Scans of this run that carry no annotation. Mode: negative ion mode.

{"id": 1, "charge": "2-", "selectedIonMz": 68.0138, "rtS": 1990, "mz": [50.003, 68.014], "relInt": [56, 100]}

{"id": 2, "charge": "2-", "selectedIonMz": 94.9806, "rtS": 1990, "mz": [76.970, 94.981], "relInt": [100, 59]}

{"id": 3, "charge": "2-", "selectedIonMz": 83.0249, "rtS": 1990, "mz": [53.896, 65.014, 68.570, 74.983, 83.025, 89.897, 91.504, 91.937, 100.701, 103.302], "relInt": [4, 11, 4, 5, 100, 5, 5, 5, 5, 6]}

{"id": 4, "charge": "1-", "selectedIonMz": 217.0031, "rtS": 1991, "mz": [59.013, 174.993, 217.003], "relInt": [100, 45, 8]}

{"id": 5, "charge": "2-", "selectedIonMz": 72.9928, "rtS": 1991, "mz": [50.557, 50.760, 72.993], "relInt": [1, 1, 100]}

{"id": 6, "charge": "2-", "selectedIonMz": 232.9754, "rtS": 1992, "mz": [59.013, 75.008, 188.986, 214.914], "relInt": [100, 6, 6, 9]}

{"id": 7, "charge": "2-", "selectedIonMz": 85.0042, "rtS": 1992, "mz": [53.688, 57.993, 58.449, 61.340, 61.485, 61.533, 61.739, 62.418, 63.730, 68.575, 70.555, 71.898, 73.266, 75.661, 75.664, 85.004, 91.633, 95.849, 96.494, 97.049, 104.408], "relInt": [1, 7, 1, 1, 1, 1, 1, 1, 1, 1, 1, 1, 1, 1, 1, 100, 2, 1, 1, 1, 1]}

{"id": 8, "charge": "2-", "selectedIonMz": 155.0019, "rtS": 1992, "mz": [50.003, 50.434, 53.160, 53.503, 55.292, 59.013, 67.823, 68.505, 71.820, 72.993, 78.959, 81.109, 83.293, 84.097, 89.935, 91.633, 113.061, 129.228, 131.280, 163.876, 172.958], "relInt": [16, 16, 17, 19, 18, 100, 18, 19, 18, 23, 24, 22, 18, 17, 20, 21, 26, 23, 20, 22, 45]}

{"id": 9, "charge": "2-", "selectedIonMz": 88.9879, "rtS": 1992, "mz": [59.013, 60.993, 88.988], "relInt": [100, 45, 24]}

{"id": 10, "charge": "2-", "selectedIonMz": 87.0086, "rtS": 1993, "mz": [51.863, 53.416, 56.053, 59.238, 72.484, 87.009, 90.138, 93.857], "relInt": [8, 9, 10, 8, 10, 100, 10, 10]}

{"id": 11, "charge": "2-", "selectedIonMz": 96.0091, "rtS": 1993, "mz": [50.960, 51.167, 51.339, 52.019, 52.067, 54.425, 63.394, 68.014, 73.752, 74.055, 74.950, 77.969, 81.264, 96.009], "relInt": [4, 5, 4, 30, 5, 6, 5, 14, 5, 5, 6, 40, 5, 100]}

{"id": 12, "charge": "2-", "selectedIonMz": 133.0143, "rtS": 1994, "mz": [71.013, 72.993, 89.024, 115.004, 133.014], "relInt": [44, 12, 8, 100, 45]}

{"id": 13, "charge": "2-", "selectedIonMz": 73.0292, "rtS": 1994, "mz": [50.108, 60.051, 62.011, 64.758, 66.957, 69.666, 73.029, 80.423], "relInt": [1, 1, 1, 1, 1, 1, 100, 1]}

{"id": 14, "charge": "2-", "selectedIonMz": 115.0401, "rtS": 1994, "mz": [59.013, 71.013, 71.050, 97.029, 115.040], "relInt": [22, 14, 100, 13, 65]}

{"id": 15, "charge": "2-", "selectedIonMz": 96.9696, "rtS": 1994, "mz": [78.959, 96.970], "relInt": [100, 20]}

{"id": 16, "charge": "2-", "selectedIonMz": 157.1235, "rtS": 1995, "mz": [52.425, 56.291, 57.828, 59.013, 61.988, 66.709, 66.710, 67.804, 69.688, 75.008, 88.004, 97.066, 109.229, 111.082, 113.061, 113.097, 114.989, 124.269, 139.077, 143.445, 154.432, 157.124, 177.482], "relInt": [1, 1, 1, 3, 1, 1, 1, 1, 1, 8, 1, 6, 1, 2, 2, 8, 12, 1, 7, 1, 1, 100, 1]}

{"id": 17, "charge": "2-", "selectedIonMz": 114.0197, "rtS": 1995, "mz": [52.019, 72.009, 72.993, 96.009, 114.020], "relInt": [19, 6, 23, 100, 29]}

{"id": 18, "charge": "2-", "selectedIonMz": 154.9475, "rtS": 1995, "mz": [50.405, 51.577, 53.977, 57.277, 59.013, 72.993, 96.396, 100.025, 103.269, 111.045, 111.081, 130.342, 142.645, 154.948, 172.958], "relInt": [1, 1, 1, 1, 3, 1, 1, 1, 1, 1, 1, 1, 1, 100, 6]}

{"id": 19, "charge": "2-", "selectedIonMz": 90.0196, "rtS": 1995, "mz": [52.287, 53.413, 55.286, 58.635, 65.479, 65.608, 68.507, 73.119, 77.431, 79.119, 84.229, 90.020, 109.219], "relInt": [14, 14, 15, 17, 17, 15, 17, 16, 15, 15, 17, 100, 16]}

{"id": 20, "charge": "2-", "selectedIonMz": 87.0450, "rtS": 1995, "mz": [55.222, 60.942, 68.817, 77.348, 87.045], "relInt": [3, 3, 4, 4, 100]}

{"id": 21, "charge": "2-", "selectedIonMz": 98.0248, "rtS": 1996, "mz": [51.407, 51.471, 59.746, 71.086, 72.209, 74.921, 93.919, 98.025, 107.992, 111.665, 113.087], "relInt": [1, 1, 1, 1, 1, 1, 1, 100, 1, 1, 1]}

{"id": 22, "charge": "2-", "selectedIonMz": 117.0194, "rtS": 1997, "mz": [73.029, 99.009, 117.019], "relInt": [100, 9, 25]}

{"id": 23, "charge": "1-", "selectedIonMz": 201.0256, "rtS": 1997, "mz": [59.013, 125.097, 157.036, 201.026], "relInt": [100, 8, 9, 8]}

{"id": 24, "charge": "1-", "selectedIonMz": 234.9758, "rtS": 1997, "mz": [59.013, 131.973, 175.963], "relInt": [100, 8, 7]}

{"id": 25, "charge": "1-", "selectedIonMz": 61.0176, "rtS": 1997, "mz": [60.988, 60.993, 61.018], "relInt": [8, 4, 100]}

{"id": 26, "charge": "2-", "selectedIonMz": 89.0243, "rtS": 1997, "mz": [59.013, 60.993, 70.787, 84.537, 85.839, 89.024, 100.709], "relInt": [74, 39, 3, 3, 3, 100, 4]}

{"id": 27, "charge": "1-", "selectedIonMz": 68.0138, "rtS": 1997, "mz": [50.003, 65.998, 68.014], "relInt": [54, 2, 100]}

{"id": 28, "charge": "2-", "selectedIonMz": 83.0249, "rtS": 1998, "mz": [52.231, 55.148, 65.014, 68.001, 69.269, 81.034, 83.025, 98.106], "relInt": [4, 4, 10, 7, 4, 6, 100, 4]}

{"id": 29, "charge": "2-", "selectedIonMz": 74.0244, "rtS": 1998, "mz": [50.306, 51.149, 52.417, 54.953, 55.035, 57.993, 58.005, 74.024, 90.251], "relInt": [3, 3, 3, 3, 3, 68, 16, 100, 3]}

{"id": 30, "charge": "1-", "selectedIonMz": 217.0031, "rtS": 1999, "mz": [59.013, 174.993, 217.003], "relInt": [100, 44, 8]}

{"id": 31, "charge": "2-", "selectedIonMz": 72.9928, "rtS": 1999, "mz": [51.477, 54.578, 59.602, 66.446, 68.377, 69.115, 72.993, 78.027, 82.448, 85.547, 86.768], "relInt": [1, 1, 1, 1, 1, 1, 100, 1, 1, 1, 1]}

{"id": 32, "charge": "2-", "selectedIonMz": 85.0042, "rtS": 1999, "mz": [50.051, 50.622, 56.418, 57.993, 59.309, 60.780, 67.426, 71.846, 77.011, 85.004, 91.634], "relInt": [1, 1, 1, 14, 1, 1, 1, 1, 1, 100, 1]}

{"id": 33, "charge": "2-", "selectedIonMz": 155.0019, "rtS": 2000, "mz": [59.013, 62.149, 65.086, 68.485, 69.009, 90.690, 93.739, 98.800, 110.822, 112.428, 123.050, 143.659, 172.958], "relInt": [56, 22, 20, 21, 21, 22, 22, 22, 23, 20, 28, 26, 100]}

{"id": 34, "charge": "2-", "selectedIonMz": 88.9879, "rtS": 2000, "mz": [59.013, 60.993, 78.371, 88.988, 91.634, 98.766], "relInt": [100, 63, 4, 36, 5, 4]}

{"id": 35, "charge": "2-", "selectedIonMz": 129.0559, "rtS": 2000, "mz": [51.353, 57.034, 59.013, 66.665, 68.023, 68.173, 71.013, 79.393, 83.050, 85.029, 85.066, 88.853, 89.013, 101.839, 102.410, 111.045, 117.214, 123.700, 129.056, 133.789, 141.545, 145.018], "relInt": [3, 39, 69, 3, 4, 4, 6, 4, 18, 7, 36, 3, 3, 4, 4, 31, 4, 4, 100, 4, 4, 4]}

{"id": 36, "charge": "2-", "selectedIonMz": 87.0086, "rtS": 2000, "mz": [52.262, 57.688, 59.338, 87.009, 95.611, 99.929], "relInt": [7, 9, 9, 100, 12, 10]}

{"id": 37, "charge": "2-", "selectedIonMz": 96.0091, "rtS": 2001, "mz": [52.019, 65.132, 68.014, 75.963, 77.969, 81.669, 92.673, 96.009], "relInt": [50, 5, 11, 6, 40, 6, 5, 100]}

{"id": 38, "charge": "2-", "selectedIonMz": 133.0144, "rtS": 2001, "mz": [71.013, 72.993, 89.024, 115.004, 133.014], "relInt": [41, 11, 8, 100, 44]}

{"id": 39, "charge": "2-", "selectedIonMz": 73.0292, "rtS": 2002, "mz": [50.142, 50.651, 53.675, 55.614, 70.695, 73.029], "relInt": [1, 1, 1, 1, 1, 100]}

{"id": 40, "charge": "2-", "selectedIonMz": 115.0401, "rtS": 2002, "mz": [59.013, 71.013, 71.050, 73.040, 97.030, 115.040], "relInt": [22, 10, 100, 5, 14, 64]}

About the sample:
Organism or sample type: Mus musculus
Instrument: Thermo Exactive Plus Orbitrap
Study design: Mouse bone marrow-derived macrophages were stimulated with LPS, cystine starvation, or both to study a lytic cell death driven by innate immune signaling and metabolic disruption. Polar metabolites were profiled by untargeted HILIC LC-MS in positive and negative modes.
Genotype: wild type
Treatment: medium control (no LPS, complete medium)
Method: HILIC, negative mode
Time: 9 h
Material: bone marrow-derived macrophages
Title: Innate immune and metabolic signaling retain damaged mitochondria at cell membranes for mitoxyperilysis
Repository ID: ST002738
